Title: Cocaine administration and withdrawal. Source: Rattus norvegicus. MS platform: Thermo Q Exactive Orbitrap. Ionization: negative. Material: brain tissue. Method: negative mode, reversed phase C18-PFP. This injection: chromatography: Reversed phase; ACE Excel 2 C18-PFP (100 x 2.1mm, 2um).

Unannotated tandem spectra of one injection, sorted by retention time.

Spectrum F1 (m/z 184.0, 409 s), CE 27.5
69.1 14
73.0 8
89.0 46
93.0 16
97.1 8
101.0 18
108.9 42
111.1 11
113.0 12
123.0 10
124.9 14
137.1 7
139.0 84
140.1 33
140.9 18
149.0 12
150.9 10
155.0 14
165.1 100
165.8 31
167.1 14
184.1 9

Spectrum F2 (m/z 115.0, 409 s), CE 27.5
69.9 1
71.0 2
97.0 2
114.9 100

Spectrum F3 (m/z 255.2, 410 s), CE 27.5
183.1 6
198.0 6
211.0 9
235.7 12
236.9 100
238.0 7
245.3 12
245.9 4
246.9 15
255.3 29

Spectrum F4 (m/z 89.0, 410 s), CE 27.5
71.0 1
88.9 100

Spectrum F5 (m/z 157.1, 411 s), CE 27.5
73.9 1
86.9 1
94.9 2
97.1 2
97.9 1
101.0 1
101.9 1
112.9 9
115.9 1
129.0 1
137.1 1
138.8 6
140.1 1
147.9 1
157.0 100

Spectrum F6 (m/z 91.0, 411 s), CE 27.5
59.0 6
71.0 8
89.0 5
90.9 100

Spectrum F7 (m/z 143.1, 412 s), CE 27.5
80.0 1
99.0 4
113.0 1
125.0 2
143.0 100

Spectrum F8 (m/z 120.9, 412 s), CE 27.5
77.0 3
93.0 1
121.0 100

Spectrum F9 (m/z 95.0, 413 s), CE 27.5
94.0 8
95.0 100

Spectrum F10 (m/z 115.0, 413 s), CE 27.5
71.0 1
96.9 1
115.0 100

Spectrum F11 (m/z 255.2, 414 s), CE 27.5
172.8 7
232.6 6
235.9 12
236.9 100
238.1 9
245.1 5
246.0 13
246.9 8
247.5 6
255.0 34

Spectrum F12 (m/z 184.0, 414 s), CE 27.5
57.2 4
83.1 4
89.1 27
92.0 9
97.1 14
101.0 20
109.0 38
112.2 8
113.1 6
121.1 7
126.6 5
139.0 100
140.2 26
141.1 5
150.9 12
165.1 54
166.0 7
167.0 5

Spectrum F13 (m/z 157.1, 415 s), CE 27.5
94.8 2
98.9 1
100.8 3
111.1 1
112.1 1
113.0 10
126.0 1
127.9 1
129.0 1
139.1 4
140.0 1
157.0 100

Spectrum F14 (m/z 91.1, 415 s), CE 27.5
59.0 7
71.0 9
88.9 3
91.0 100

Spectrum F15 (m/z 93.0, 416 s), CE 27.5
59.1 1
93.0 100

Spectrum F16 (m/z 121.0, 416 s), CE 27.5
76.9 4
93.1 1
121.0 100

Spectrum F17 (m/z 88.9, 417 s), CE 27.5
88.0 4
88.9 100

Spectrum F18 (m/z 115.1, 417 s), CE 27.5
70.8 1
97.1 3
115.0 100

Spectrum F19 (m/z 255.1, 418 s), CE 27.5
192.9 7
194.9 4
197.0 8
210.7 11
212.0 7
235.4 6
236.9 100
237.8 5
246.3 15
255.0 38

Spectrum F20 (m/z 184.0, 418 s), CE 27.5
56.9 9
73.1 4
82.9 5
89.0 55
92.7 6
94.9 5
96.8 10
102.1 9
109.0 50
121.0 10
125.0 14
137.1 18
139.0 86
139.9 18
140.9 21
153.6 7
155.0 16
157.0 5
165.0 100
165.9 9

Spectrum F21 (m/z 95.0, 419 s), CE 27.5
93.9 10
95.0 100

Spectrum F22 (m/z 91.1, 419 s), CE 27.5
59.0 4
70.9 9
89.0 4
90.9 100

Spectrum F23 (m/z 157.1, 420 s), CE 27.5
70.9 1
101.0 1
111.5 2
112.9 9
128.2 1
129.1 1
138.1 1
139.0 5
140.1 1
157.0 100

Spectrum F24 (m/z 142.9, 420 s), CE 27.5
87.0 1
98.3 2
99.1 3
112.9 1
114.1 1
115.2 1
125.0 3
143.1 100

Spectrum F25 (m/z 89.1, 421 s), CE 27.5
88.0 7
89.0 100

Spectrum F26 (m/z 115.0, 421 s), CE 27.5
70.9 2
96.9 2
114.9 100

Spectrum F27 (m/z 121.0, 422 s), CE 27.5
77.0 4
121.0 100

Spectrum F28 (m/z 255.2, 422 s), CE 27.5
193.0 6
212.1 14
236.3 24
237.0 100
237.9 7
244.9 8
246.0 31
255.2 32

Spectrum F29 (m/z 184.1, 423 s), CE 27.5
57.0 5
69.0 5
89.0 48
93.1 13
97.0 5
101.0 16
102.1 9
107.2 6
109.0 25
123.0 5
125.1 6
137.1 7
139.1 53
140.0 5
141.0 23
153.0 10
155.1 14
165.1 100
166.0 17
166.8 6

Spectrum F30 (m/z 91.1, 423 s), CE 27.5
59.0 4
71.0 6
88.9 3
90.9 100

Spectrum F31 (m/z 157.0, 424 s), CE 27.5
59.0 1
68.9 1
70.8 1
95.0 1
97.1 1
98.9 2
100.9 2
110.9 1
112.1 3
113.1 9
114.1 1
124.9 1
128.2 1
138.0 1
139.0 6
139.7 1
157.0 100

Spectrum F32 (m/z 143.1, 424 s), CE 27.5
97.1 1
98.0 1
99.0 5
99.9 1
100.6 1
113.0 2
114.0 1
115.0 2
123.9 1
125.1 5
143.0 100

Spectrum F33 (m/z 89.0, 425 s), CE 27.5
88.1 6
89.0 100

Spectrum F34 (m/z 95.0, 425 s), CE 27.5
94.8 100

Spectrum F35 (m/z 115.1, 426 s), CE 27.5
59.0 1
70.9 1
97.0 2
115.0 100

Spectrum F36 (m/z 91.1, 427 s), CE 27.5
58.9 5
70.9 7
89.0 4
90.9 100

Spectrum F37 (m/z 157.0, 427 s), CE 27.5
59.0 1
95.0 1
112.1 1
113.0 7
114.0 1
125.0 1
127.0 1
127.9 2
137.9 5
139.0 4
157.1 100

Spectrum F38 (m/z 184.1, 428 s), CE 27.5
56.8 9
69.0 9
73.2 6
89.0 58
92.9 8
101.1 22
102.2 5
109.0 15
111.0 6
113.0 10
122.8 6
125.1 13
138.9 100
140.1 15
140.9 39
153.3 5
153.9 7
154.9 12
157.1 5
165.0 62
166.2 26
167.2 13

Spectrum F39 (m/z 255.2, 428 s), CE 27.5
176.0 6
192.1 4
210.9 6
235.8 8
236.8 100
237.9 25
245.2 15
245.9 6
255.1 32

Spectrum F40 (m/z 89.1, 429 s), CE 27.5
87.9 7
89.0 100

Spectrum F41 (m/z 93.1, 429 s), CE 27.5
92.9 100

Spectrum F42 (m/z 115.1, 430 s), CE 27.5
71.1 1
87.0 1
114.9 100

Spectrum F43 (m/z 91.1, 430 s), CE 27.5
59.0 6
71.0 7
88.9 2
91.0 100

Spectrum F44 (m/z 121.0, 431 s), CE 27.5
77.0 5
120.9 100

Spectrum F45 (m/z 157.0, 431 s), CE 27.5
112.0 1
113.0 6
125.1 1
126.8 1
128.0 1
129.1 2
138.2 3
139.1 4
157.1 100

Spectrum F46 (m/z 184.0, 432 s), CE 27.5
57.1 6
69.1 15
89.0 36
93.1 9
97.1 5
109.1 19
109.9 11
110.9 36
112.9 8
123.0 5
125.0 4
132.8 7
139.0 100
140.1 20
141.1 7
155.0 7
165.1 73
165.9 12
167.1 18
167.9 11

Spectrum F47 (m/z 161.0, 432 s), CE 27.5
58.9 13
71.0 41
72.9 11
81.1 16
84.9 22
88.9 27
97.0 15
99.2 4
101.1 89
102.8 13
113.0 23
117.0 100
118.1 7
124.9 7
128.9 36
131.0 56
132.2 13
134.2 8
141.8 17
143.0 87
161.0 29

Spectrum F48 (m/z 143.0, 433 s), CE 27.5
81.0 1
87.1 1
96.9 2
98.4 2
99.1 2
100.0 1
101.9 2
113.1 1
114.1 1
115.1 1
124.9 5
143.0 100

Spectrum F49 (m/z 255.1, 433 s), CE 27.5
210.3 6
211.2 9
236.1 22
236.9 100
237.9 8
245.3 12
246.0 14
254.9 38

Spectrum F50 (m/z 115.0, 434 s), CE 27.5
71.1 1
96.9 2
115.0 100

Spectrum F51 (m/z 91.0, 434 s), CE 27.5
59.0 6
70.9 9
88.9 3
90.9 100

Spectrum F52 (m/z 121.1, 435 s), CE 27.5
76.9 5
121.0 100

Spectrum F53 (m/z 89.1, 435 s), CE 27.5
70.9 1
89.0 100

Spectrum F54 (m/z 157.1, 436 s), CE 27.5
71.0 1
95.1 1
113.1 7
114.1 1
127.2 1
129.1 1
138.0 1
139.0 5
157.0 100

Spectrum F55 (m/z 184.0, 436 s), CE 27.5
57.1 4
69.1 4
72.9 9
82.9 4
89.0 49
93.1 10
97.0 5
101.0 7
109.0 23
110.8 6
112.8 11
125.0 10
139.0 100
140.2 4
141.0 12
153.0 11
154.0 7
165.1 76
166.1 27
168.0 5

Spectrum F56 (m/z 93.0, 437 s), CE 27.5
61.1 1
92.9 100

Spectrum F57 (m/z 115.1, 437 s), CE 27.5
70.9 1
97.0 3
115.0 100

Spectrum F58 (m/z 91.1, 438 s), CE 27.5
59.0 4
71.0 9
88.9 4
91.0 100

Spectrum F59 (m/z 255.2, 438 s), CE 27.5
211.0 14
236.2 8
236.9 100
237.9 9
246.3 13
254.9 42

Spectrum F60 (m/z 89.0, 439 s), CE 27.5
71.1 1
89.0 100

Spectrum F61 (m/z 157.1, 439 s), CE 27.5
99.0 1
111.1 1
112.2 1
113.0 7
129.0 1
138.0 2
139.0 3
157.0 100

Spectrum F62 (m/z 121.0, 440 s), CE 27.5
76.9 5
92.9 1
120.9 100

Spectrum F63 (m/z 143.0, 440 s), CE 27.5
59.1 1
83.0 1
87.1 1
97.9 1
99.1 7
100.0 1
101.0 1
112.9 2
113.9 2
125.0 5
143.0 100
